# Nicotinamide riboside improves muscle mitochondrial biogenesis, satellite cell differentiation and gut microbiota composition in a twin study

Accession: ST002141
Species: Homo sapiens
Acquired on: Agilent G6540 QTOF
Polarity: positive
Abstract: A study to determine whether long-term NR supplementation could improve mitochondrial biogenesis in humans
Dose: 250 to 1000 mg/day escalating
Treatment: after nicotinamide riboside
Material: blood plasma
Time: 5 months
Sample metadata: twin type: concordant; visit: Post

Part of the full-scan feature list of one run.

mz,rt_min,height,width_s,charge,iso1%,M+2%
454.604,3.60,4.0e2,7,-,-,-
974.129,3.60,4.0e2,4,-,-,-
782.566,3.60,4.0e2,11,-,-,-
275.738,3.60,4.0e2,5,-,-,-
358.092,3.60,4.0e2,4,-,-,-
996.091,3.60,3.7e2,4,-,-,-
122.081,3.61,9.8e2,10,-,-,-
402.099,3.61,6.2e2,7,-,-,-
139.050,3.61,6.0e2,5,-,-,-
302.123,3.61,5.8e2,4,-,-,-
229.200,3.61,5.1e2,6,-,-,-
538.540,3.61,4.2e2,13,-,-,-
279.029,3.61,4.0e2,6,-,-,-
796.781,3.61,3.9e2,4,-,-,-
222.114,3.61,3.8e2,8,-,-,-
244.786,3.62,9.7e2,13,-,-,-
322.284,3.62,6.8e2,36,-,-,-
280.999,3.62,5.5e2,5,-,-,-
283.175,3.62,5.0e2,10,-,-,-
385.352,3.62,4.6e2,12,-,-,-
585.353,3.62,4.3e2,7,-,-,-
157.170,3.62,4.1e2,11,-,-,-
524.370,3.62,4.0e2,14,-,-,-
343.296,3.62,3.7e2,5,-,-,-
570.457,3.63,2.1e3,61,-,-,-
375.100,3.63,8.6e2,6,-,-,-
199.129,3.63,8.1e2,18,-,-,-
323.052,3.63,6.8e2,4,-,-,-
199.063,3.63,5.7e2,5,-,-,-
708.493,3.63,5.5e2,9,-,-,-
280.238,3.63,4.8e2,6,-,-,-
446.136,3.63,4.2e2,5,-,-,-
304.063,3.63,3.9e2,11,-,-,-
836.643,3.63,3.6e2,12,-,-,-
212.144,3.64,1.1e3,16,-,-,-
320.719,3.64,8.5e2,12,-,-,-
396.650,3.64,6.8e2,5,-,-,-
282.280,3.64,5.6e2,13,-,-,-
346.072,3.64,4.3e2,9,-,-,-
602.468,3.64,4.1e2,7,-,-,-
838.643,3.64,3.8e2,5,-,-,-
122.096,3.65,8.0e2,27,-,-,-
615.487,3.65,6.9e2,13,-,-,-
243.134,3.65,5.8e2,16,-,-,-
181.134,3.66,6.0e2,7,-,-,-
819.710,3.66,5.6e2,15,-,-,-
923.009,3.66,4.2e2,34,-,-,-
248.781,3.66,4.2e2,15,-,-,-
199.181,3.66,4.0e2,9,-,-,-
372.275,3.66,3.7e2,6,-,-,-
527.434,3.67,1.3e3,54,-,-,-
318.719,3.67,7.2e2,14,-,-,-
391.342,3.67,7.0e2,19,-,-,-
288.227,3.67,6.0e2,9,-,-,-
195.147,3.67,4.8e2,13,-,-,-
821.700,3.67,3.7e2,5,-,-,-
289.293,3.68,4.5e2,9,-,-,-
273.049,3.69,1.5e3,3,-,-,-
707.489,3.69,8.3e2,31,-,-,-
234.222,3.69,6.2e2,16,-,-,-
223.217,3.69,5.7e2,10,-,-,-
209.201,3.69,4.4e2,6,-,-,-
484.407,3.69,3.8e2,13,-,-,-
585.476,3.70,5.6e2,31,-,-,-
290.286,3.70,4.2e2,6,-,-,-
155.117,3.70,4.1e2,10,-,-,-
111.092,3.70,3.9e2,6,-,-,-
614.484,3.71,1.6e3,23,-,-,-
131.118,3.71,1.6e3,5,-,-,-
659.513,3.71,5.5e2,13,-,-,-
452.609,3.71,5.1e2,5,-,-,-
309.296,3.71,4.2e2,12,-,-,-
483.409,3.72,1.6e3,43,-,-,-
226.179,3.72,9.9e2,20,-,-,-
208.135,3.72,4.2e2,8,-,-,-
347.316,3.73,4.7e2,15,-,-,-
377.326,3.74,1.1e3,51,-,-,-
257.225,3.74,6.3e2,5,-,-,-
287.134,3.74,4.4e2,3,-,-,-
336.313,3.75,1.3e3,7,-,-,-
365.348,3.75,5.5e2,6,-,-,-
119.089,3.75,4.3e2,15,-,-,-
170.128,3.75,4.0e2,5,-,-,-
89.060,3.75,3.6e2,7,-,-,-
664.456,3.76,1.1e3,27,-,-,-
311.314,3.76,1.0e3,16,-,-,-
571.459,3.76,8.3e2,37,-,-,-
541.450,3.76,6.5e2,10,-,-,-
645.492,3.76,4.6e2,9,-,-,-
565.568,3.77,8.5e2,12,-,-,-
172.097,3.77,7.7e2,4,-,-,-
243.207,3.77,5.0e2,24,-,-,-
286.129,3.78,1.7e3,6,-,-,-
425.366,3.78,1.1e3,13,-,-,-
469.393,3.78,7.4e2,20,-,-,-
210.160,3.78,6.1e2,10,-,-,-
114.065,3.78,5.8e2,26,-,-,-
363.313,3.78,5.7e2,6,-,-,-
708.497,3.78,4.6e2,17,-,-,-
356.077,3.78,4.3e2,24,-,-,-
